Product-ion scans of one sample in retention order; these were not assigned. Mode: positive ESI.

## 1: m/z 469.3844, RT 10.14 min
132.0999(8); 138.9753(6); 154.0823(9); 161.0187(6); 162.0470(7); 176.0671(11); 184.8906(8); 189.0590(8); 196.1323(8); 202.8993(5); 221.0333(9); 221.0835(6); 234.1070(6); 239.1680(7); 268.1742(7); 283.2645(5); 284.8291(5); 285.8332(5); 296.0287(10); 330.9161(4); 331.0861(5); 342.7733(6); 343.1340(5); 343.8562(7); 352.8162(5); 358.8535(7); 427.2423(6); 428.3031(7); 429.2664(6); 430.3338(8); 463.3918(5); 466.3793(8); 466.8216(8); 467.3414(5); 467.3844(5); 469.3869(100)

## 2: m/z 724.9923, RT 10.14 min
87.0421(76); 117.0845(27); 118.0955(25); 137.1045(37); 151.1110(27); 161.0918(30); 161.1373(30); 164.0090(40); 175.1403(27); 200.1210(100); 203.1278(65); 204.1342(25); 206.1288(25); 215.1618(25); 229.1407(38); 256.1620(28); 279.2605(39); 287.1825(31); 317.7031(30); 337.2777(50); 337.3259(25); 361.2748(86); 377.2111(28); 390.2738(41); 443.3759(26); 491.3383(29); 501.3251(26); 557.7363(26); 585.5245(90); 586.5291(30); 649.4442(25); 679.4658(74); 679.7815(29); 685.4360(38); 722.5128(45); 724.9932(43)

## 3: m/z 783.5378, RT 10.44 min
87.0437(66); 132.0974(24); 145.0821(30); 184.0735(48); 184.1116(40); 186.1266(48); 200.1226(53); 203.1265(100); 204.1301(21); 229.1441(55); 257.1497(35); 258.1581(45); 258.7078(28); 264.1688(27); 272.1867(28); 273.1847(21); 284.8191(25); 287.1874(32); 287.6880(39); 316.2101(27); 350.2779(28); 352.7900(27); 417.2427(25); 470.8806(24); 475.7027(23); 496.3434(23); 526.3508(28); 582.8049(26); 587.5319(22); 604.4103(24); 613.4216(25); 613.8401(31); 670.5762(21); 719.4926(31); 756.9854(25); 780.5271(22)

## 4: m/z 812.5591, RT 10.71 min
87.0428(39); 88.0478(28); 117.0906(26); 132.0977(26); 175.1320(35); 176.1533(24); 177.7850(25); 200.1209(91); 203.1289(84); 208.1516(25); 215.1415(32); 216.9238(27); 229.1382(100); 233.1803(24); 258.1665(31); 261.1707(68); 273.1782(30); 304.9642(29); 308.2850(25); 316.2026(29); 316.7067(24); 336.8296(33); 341.9164(28); 407.2934(26); 434.8448(24); 436.3094(37); 453.3436(25); 457.2630(29); 474.9531(27); 507.3655(25); 573.3606(25); 744.4860(35); 775.0372(26); 780.8369(25); 806.7568(36); 812.5597(25)

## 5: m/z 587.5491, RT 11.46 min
80.9465(9); 90.9762(9); 158.9646(8); 163.0052(9); 176.0691(8); 190.0555(7); 193.0435(7); 200.9543(9); 218.9196(8); 226.9530(16); 252.8815(12); 255.8988(7); 269.8570(9); 283.2750(7); 284.9671(6); 312.8326(6); 317.1475(8); 323.1551(6); 325.0989(6); 336.9285(9); 337.1475(9); 337.9547(9); 356.1477(7); 380.8263(7); 420.9711(8); 450.3270(7); 457.3188(8); 459.2892(7); 519.2789(7); 554.2216(6); 569.2748(7); 570.4897(7); 583.9293(7); 585.4397(6); 585.5057(6); 587.5483(100)

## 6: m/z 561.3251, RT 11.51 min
90.9760(15); 134.9991(15); 158.9646(14); 162.0527(13); 218.9146(15); 222.9883(12); 231.0965(10); 242.2770(12); 244.8614(11); 255.0565(12); 270.2552(10); 270.9681(12); 288.0827(11); 299.3249(18); 309.0708(10); 310.3015(11); 319.0475(15); 327.3242(11); 357.1497(11); 389.8008(12); 419.9516(10); 426.0476(10); 440.7053(14); 444.6746(12); 444.9513(11); 458.2795(9); 515.1957(17); 544.3067(13); 545.0165(9); 551.2018(12); 552.3085(12); 558.4561(12); 559.3787(60); 559.5181(100); 559.6253(14); 561.3169(40)

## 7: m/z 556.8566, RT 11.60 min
81.9185(31); 87.0450(36); 87.0636(33); 90.9835(30); 133.0839(34); 136.0008(30); 148.9606(31); 158.0180(30); 158.9615(40); 163.0021(27); 175.0938(30); 175.9577(28); 176.0632(29); 216.9196(49); 218.0784(28); 218.9242(25); 226.9489(100); 284.9661(29); 286.0410(60); 298.0221(26); 318.9991(31); 325.0221(27); 352.8960(44); 353.9129(35); 354.8646(28); 378.9110(29); 391.0804(25); 418.9816(26); 459.8117(35); 509.4082(34); 515.0141(25); 542.9937(25); 553.6243(29); 553.8500(24); 554.2315(36); 554.8501(36)

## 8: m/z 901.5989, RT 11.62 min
87.0443(45); 89.0504(16); 101.0990(16); 145.0856(16); 157.1241(22); 171.1004(18); 197.9265(19); 200.1228(17); 201.1268(14); 203.1285(39); 206.1381(14); 229.1406(59); 256.1560(22); 258.1634(55); 261.1733(14); 291.2191(13); 296.6993(19); 319.2532(19); 337.2563(13); 345.2323(13); 359.2036(13); 387.2417(15); 417.2506(12); 430.9137(13); 493.9545(17); 501.0177(13); 515.3442(12); 517.0063(13); 566.8195(14); 613.8448(17); 697.9010(13); 770.8528(15); 873.6189(16); 899.1349(24); 899.6123(26); 901.6003(100)

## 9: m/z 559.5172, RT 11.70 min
115.0883(11); 122.9820(10); 134.0147(9); 150.9303(10); 157.0823(11); 158.9679(16); 161.0227(16); 162.0499(12); 177.0515(11); 177.9865(9); 185.8854(8); 188.0219(9); 188.9061(11); 190.9741(11); 200.9530(10); 216.9256(24); 218.9194(11); 224.9727(13); 226.9528(25); 254.0448(12); 271.9049(13); 300.9781(12); 323.9665(12); 411.2830(8); 420.9340(11); 450.7865(8); 477.5301(8); 505.3482(8); 515.3214(24); 554.3334(9); 556.2352(9); 556.3900(9); 556.4275(11); 557.4386(18); 557.4877(8); 559.5183(100)

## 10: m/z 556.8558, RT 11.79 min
134.0212(20); 135.0011(26); 154.9913(16); 158.9643(14); 174.0116(19); 176.0683(14); 190.9025(22); 201.9540(14); 216.9256(45); 226.9515(100); 284.9659(22); 286.0341(19); 290.0287(15); 296.8597(16); 310.8829(16); 334.9196(17); 388.8621(20); 391.0054(16); 418.2248(17); 424.8162(18); 442.2954(16); 454.9987(29); 461.1168(14); 485.9188(21); 486.9799(18); 487.1115(18); 490.1611(14); 514.3779(16); 515.0138(14); 536.5137(18); 541.6277(16); 553.8356(21); 554.2427(16); 554.8550(15); 555.0433(18); 555.3373(22)

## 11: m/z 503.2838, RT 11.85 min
80.9483(16); 96.9276(28); 118.9657(17); 147.0192(19); 158.9657(26); 162.0498(92); 163.0001(16); 163.0534(17); 167.0092(23); 175.0322(33); 176.0744(24); 184.8916(38); 185.8992(19); 200.0693(21); 205.0431(18); 218.1205(19); 230.0433(13); 230.9910(15); 244.0722(16); 244.1001(17); 252.8741(16); 252.9689(16); 298.9780(19); 329.1938(15); 331.1697(19); 357.2816(14); 369.9650(15); 375.1527(16); 399.2349(17); 401.2145(13); 457.2860(33); 459.3232(19); 500.5124(14); 501.2960(17); 501.4638(14); 503.2820(100)

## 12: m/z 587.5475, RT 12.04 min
116.0753(13); 122.1014(14); 135.0057(10); 158.9598(9); 175.0359(16); 176.0611(11); 188.9055(11); 200.9512(11); 202.8987(11); 204.0528(10); 216.9261(16); 218.9210(10); 226.9491(33); 228.9521(8); 229.7861(14); 244.8451(11); 258.9725(12); 267.1620(12); 284.8183(9); 311.9318(11); 363.2001(14); 383.0198(9); 403.1469(10); 420.8756(9); 450.9792(14); 460.3312(9); 499.9760(10); 528.9934(10); 530.3796(9); 541.4612(10); 584.9120(11); 585.3112(11); 585.4170(13); 585.5118(10); 587.5472(100)

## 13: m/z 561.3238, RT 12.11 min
135.0012(15); 158.9630(13); 162.0467(13); 162.9946(12); 176.0606(9); 186.8919(10); 190.9247(10); 200.9511(9); 216.9205(15); 222.9790(9); 223.8823(10); 226.9505(12); 226.9894(14); 237.7954(13); 268.8122(14); 269.9803(12); 287.9945(9); 288.0755(9); 310.3087(13); 329.1676(13); 332.7842(10); 354.8011(12); 379.3486(12); 404.7370(9); 414.2952(16); 457.2842(12); 503.2805(9); 515.3084(12); 516.3210(18); 540.1720(9); 551.4388(12); 557.3646(12); 559.3797(46); 559.5190(96); 559.7842(9); 561.3208(100)

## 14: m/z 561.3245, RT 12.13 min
120.0000(9); 120.9885(17); 125.0209(23); 135.0038(9); 149.9940(12); 162.0510(15); 176.0620(18); 184.9841(11); 218.9224(9); 226.9547(25); 243.9417(12); 252.8708(11); 293.8747(13); 297.9372(10); 309.9069(12); 315.7964(13); 329.2189(10); 356.2451(12); 365.0526(15); 394.2171(10); 395.3507(9); 425.3178(12); 455.1148(10); 469.3122(13); 497.0439(10); 498.9471(9); 515.3148(14); 516.2299(10); 516.3157(10); 536.3499(17); 545.5461(9); 558.4493(10); 559.2307(14); 559.3830(81); 559.5171(74); 561.3254(100)

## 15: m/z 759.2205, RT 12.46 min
87.0450(13); 147.0648(22); 149.0428(43); 157.1272(14); 158.9615(26); 167.0515(13); 216.9215(13); 222.0744(17); 225.0421(29); 226.9491(25); 239.0931(30); 240.0928(21); 241.0990(13); 281.0532(45); 295.1020(39); 299.0591(100); 300.0606(21); 301.0637(23); 311.0128(19); 345.9760(13); 352.8916(13); 355.0700(42); 356.0669(13); 359.0248(39); 360.0299(19); 407.0558(16); 415.0344(35); 429.0885(39); 482.5159(15); 503.1044(40); 504.1075(13); 505.1081(29); 556.8646(14); 566.0617(15); 757.4907(19); 759.2203(14)

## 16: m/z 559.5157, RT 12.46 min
86.0962(11); 90.9740(10); 106.9621(13); 107.9637(17); 111.1136(16); 134.0259(13); 135.0011(13); 158.9608(9); 162.0478(9); 176.0579(11); 188.9384(10); 216.9324(14); 218.9211(10); 226.9525(23); 230.9811(10); 286.0410(11); 286.9596(10); 334.9707(13); 352.8939(9); 357.1581(9); 482.3412(9); 484.3779(10); 490.9760(9); 503.2711(12); 515.3116(38); 516.3188(14); 517.3265(10); 518.2493(11); 518.5616(12); 519.2454(12); 537.3893(9); 556.5012(9); 557.2424(10); 557.3597(11); 557.4348(9); 559.5150(100)

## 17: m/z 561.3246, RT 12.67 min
60.0237(11); 95.0868(9); 132.9924(10); 135.0083(11); 149.0919(10); 158.9660(10); 159.9684(10); 160.0388(10); 165.0161(14); 176.0659(16); 177.0699(11); 183.1122(12); 218.9133(13); 226.9475(9); 243.9662(9); 268.8484(10); 283.2677(10); 289.9041(10); 290.9611(11); 296.9836(9); 350.0545(14); 358.9550(13); 365.0141(11); 365.9756(9); 371.1659(14); 419.2549(9); 445.2194(10); 457.2798(13); 516.3356(12); 528.4003(10); 558.9526(11); 559.3193(9); 559.3821(52); 559.5190(100); 559.7519(12); 561.3256(93)

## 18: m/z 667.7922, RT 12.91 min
87.0460(14); 147.0964(13); 157.1228(12); 158.9648(14); 163.0002(11); 172.0330(14); 173.1508(11); 176.0665(14); 200.1172(17); 200.9702(11); 216.9265(20); 226.9520(100); 242.2867(13); 250.0245(15); 269.9976(10); 287.1965(12); 311.9333(11); 312.0351(10); 328.8911(18); 353.9155(14); 362.9307(18); 364.9048(11); 392.9072(12); 394.8848(11); 399.2422(10); 412.7645(11); 430.9136(11); 431.9134(11); 486.8198(14); 502.9141(10); 529.9656(11); 533.3070(12); 535.2047(11); 618.8655(11); 624.5756(10); 665.6041(14)

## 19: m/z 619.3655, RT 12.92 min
90.9781(15); 135.0039(20); 158.9685(13); 168.9001(11); 176.0770(11); 210.8941(16); 216.9211(16); 226.9571(26); 242.9244(18); 259.9566(13); 263.2749(16); 280.8610(14); 280.9177(11); 294.2771(15); 314.9845(13); 354.2369(15); 369.0329(18); 371.1512(14); 372.9957(13); 380.9970(13); 385.9565(14); 388.0331(18); 412.9218(11); 422.9352(13); 437.8808(16); 480.0578(13); 515.3262(15); 517.3463(13); 571.5395(13); 573.3611(16); 594.3956(15); 615.5808(12); 616.5844(29); 617.1996(15); 617.4603(29); 619.3685(100)

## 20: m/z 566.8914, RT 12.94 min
44.9932(11); 90.9756(37); 105.9410(11); 158.9640(100); 159.0071(12); 162.0486(19); 163.0015(13); 168.8975(10); 175.0391(13); 177.0675(9); 182.8999(12); 190.0417(13); 221.1310(11); 226.9517(98); 236.8833(14); 250.2475(10); 252.8771(13); 278.9784(10); 282.2808(13); 282.3354(9); 283.0941(9); 283.2887(11); 295.0072(13); 298.0230(9); 298.3388(9); 309.3157(12); 310.3131(13); 330.2621(12); 330.3380(9); 372.1667(11); 428.1184(11); 496.2597(12); 507.2449(9); 563.2903(9); 564.3920(9); 564.6500(16)

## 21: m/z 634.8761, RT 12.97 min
90.9742(11); 107.9633(16); 125.0941(13); 140.9768(10); 158.9660(33); 175.0310(11); 203.0890(14); 206.8915(17); 206.9658(12); 209.0042(9); 216.9208(11); 226.9529(100); 227.9580(14); 228.9524(10); 230.0399(12); 238.9528(10); 272.0424(10); 279.9884(15); 294.8669(9); 294.9625(11); 307.2038(10); 309.0358(13); 310.3161(10); 325.0872(12); 333.1909(13); 341.8684(13); 361.1467(10); 386.9564(13); 425.2066(10); 523.4859(11); 569.2645(13); 595.4899(10); 622.4300(10); 631.9688(14); 632.5036(10); 633.3138(12)

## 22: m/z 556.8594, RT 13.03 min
90.9720(30); 130.8982(27); 149.0114(28); 158.9651(24); 200.9523(37); 216.9231(84); 218.9205(33); 226.9506(100); 228.9521(29); 242.8645(28); 250.0170(24); 261.1621(23); 271.2717(27); 278.2242(23); 282.8322(28); 282.9727(27); 283.9935(29); 342.9453(23); 352.8936(25); 352.9533(25); 355.2127(39); 386.0837(38); 388.0784(23); 418.9528(27); 419.0667(29); 420.3333(29); 422.0141(30); 430.8853(25); 432.9924(45); 442.9185(23); 538.3985(23); 553.8570(34); 554.2987(34); 554.3315(26); 554.3661(24); 554.5656(28)

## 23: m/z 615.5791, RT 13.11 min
90.9742(8); 106.9665(7); 135.0038(5); 139.0739(6); 158.9619(8); 165.1644(5); 176.0610(9); 184.8894(6); 196.1631(9); 200.9558(6); 204.9888(5); 218.9223(6); 226.9510(8); 232.9982(8); 263.9815(5); 269.8633(8); 271.2890(6); 272.0262(6); 284.2693(7); 287.0512(7); 291.0766(7); 299.0086(5); 312.0662(5); 314.9913(7); 324.8903(5); 340.8402(5); 373.8636(7); 410.8558(11); 433.9458(9); 471.5411(7); 515.8684(9); 545.0027(7); 556.3759(7); 612.3687(7); 613.5007(7); 615.5805(100)

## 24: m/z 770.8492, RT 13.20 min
90.9765(10); 95.0865(8); 101.1287(9); 111.8502(9); 133.0952(11); 145.0989(8); 158.9642(20); 174.9568(9); 226.9501(100); 226.9880(11); 227.9550(7); 244.3071(7); 262.1749(8); 270.9737(8); 288.1154(8); 294.9991(12); 298.9731(9); 341.3067(7); 362.9241(60); 363.9256(16); 366.9512(11); 430.9099(39); 431.9236(8); 437.1760(8); 498.9019(12); 499.8983(8); 566.8889(7); 596.0072(8); 611.5746(12); 627.5287(29); 628.5279(17); 629.5386(9); 635.4448(9); 636.8637(7); 729.0021(7); 767.4831(7)

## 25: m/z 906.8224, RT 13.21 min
90.9815(13); 158.9660(21); 226.9510(100); 242.2925(16); 269.9798(14); 283.0171(62); 286.9904(23); 294.9332(26); 311.0159(11); 329.3510(11); 354.8904(10); 355.2087(11); 362.9243(69); 363.9265(15); 387.9529(11); 394.8906(14); 424.9225(13); 430.9121(77); 431.9145(22); 431.9463(17); 498.8961(55); 499.9001(20); 566.8802(35); 583.8846(10); 605.2834(13); 627.5405(22); 628.5432(11); 634.8800(31); 702.8832(34); 703.8533(17); 770.5026(20); 772.5349(15); 796.5214(11); 838.8848(17); 867.7740(11); 880.8408(12)

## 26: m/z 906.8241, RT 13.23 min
99.1139(14); 226.9489(100); 226.9941(20); 227.9503(15); 237.9393(17); 250.2310(16); 252.8858(22); 283.0163(57); 283.0565(20); 284.0305(19); 294.9362(25); 312.0478(16); 341.3018(18); 342.3199(14); 362.9259(71); 363.0070(18); 363.9279(13); 370.9546(15); 379.8751(13); 430.0153(13); 430.9126(73); 498.9064(40); 511.8968(16); 566.8891(37); 582.8707(13); 627.5369(24); 634.8615(32); 663.4541(13); 702.8756(23); 747.0022(13); 766.3377(14); 770.4976(13); 770.5286(24); 770.8435(17); 771.5525(14); 820.4995(13)

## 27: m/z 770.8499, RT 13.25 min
90.9805(12); 97.0997(13); 107.9638(12); 110.9336(11); 145.9986(13); 158.9682(21); 163.1444(12); 164.0054(12); 184.0748(24); 226.9510(100); 264.2687(15); 271.9045(11); 341.3056(11); 362.9258(52); 368.7912(10); 368.8867(11); 410.8915(10); 422.8853(11); 430.9122(24); 432.8443(14); 494.8340(10); 498.8991(16); 549.5129(12); 556.8658(13); 605.5588(12); 627.5404(17); 628.0813(16); 628.5316(21); 636.3988(12); 688.3963(13); 729.4066(10); 731.4893(17); 734.8123(11); 736.4838(12); 764.7162(10); 766.6580(11)

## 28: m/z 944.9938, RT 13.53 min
177.0106(37); 209.9589(27); 211.1502(21); 270.7971(28); 271.0720(18); 295.9458(30); 301.0909(23); 316.9550(27); 334.9923(14); 346.9512(25); 436.7358(31); 510.8581(21); 526.9971(34); 528.3762(16); 542.1367(24); 640.7278(27); 653.6285(17); 682.0620(29); 719.7359(42); 740.8478(15); 762.7480(21); 767.4714(40); 768.5787(25); 776.1863(24); 777.3443(28); 781.5179(16); 791.8440(33); 793.0135(32); 807.6410(21); 831.3425(35); 851.6523(26); 888.4923(16); 931.1343(15); 944.9966(100)

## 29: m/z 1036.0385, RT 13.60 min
115.0372(18); 125.0361(8); 160.9049(7); 160.9723(11); 233.9060(7); 294.9485(9); 492.8457(10); 503.9807(7); 526.4823(10); 526.5248(10); 699.5977(10); 764.6993(8); 783.8881(6); 788.0234(8); 837.8676(8); 840.1997(10); 845.1279(10); 846.8740(20); 865.6688(8); 868.8066(7); 871.3280(12); 909.2219(9); 922.0164(6); 923.0247(11); 924.8254(8); 929.2863(8); 936.6821(9); 942.6967(7); 943.9931(100); 944.9926(43); 945.1204(8); 945.2008(9); 945.4086(6); 946.0128(12); 947.9507(6); 1014.2642(7)

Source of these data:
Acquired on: maXis
Run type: blank
Project: CF Strains Todd Hewitt Agar
Accession: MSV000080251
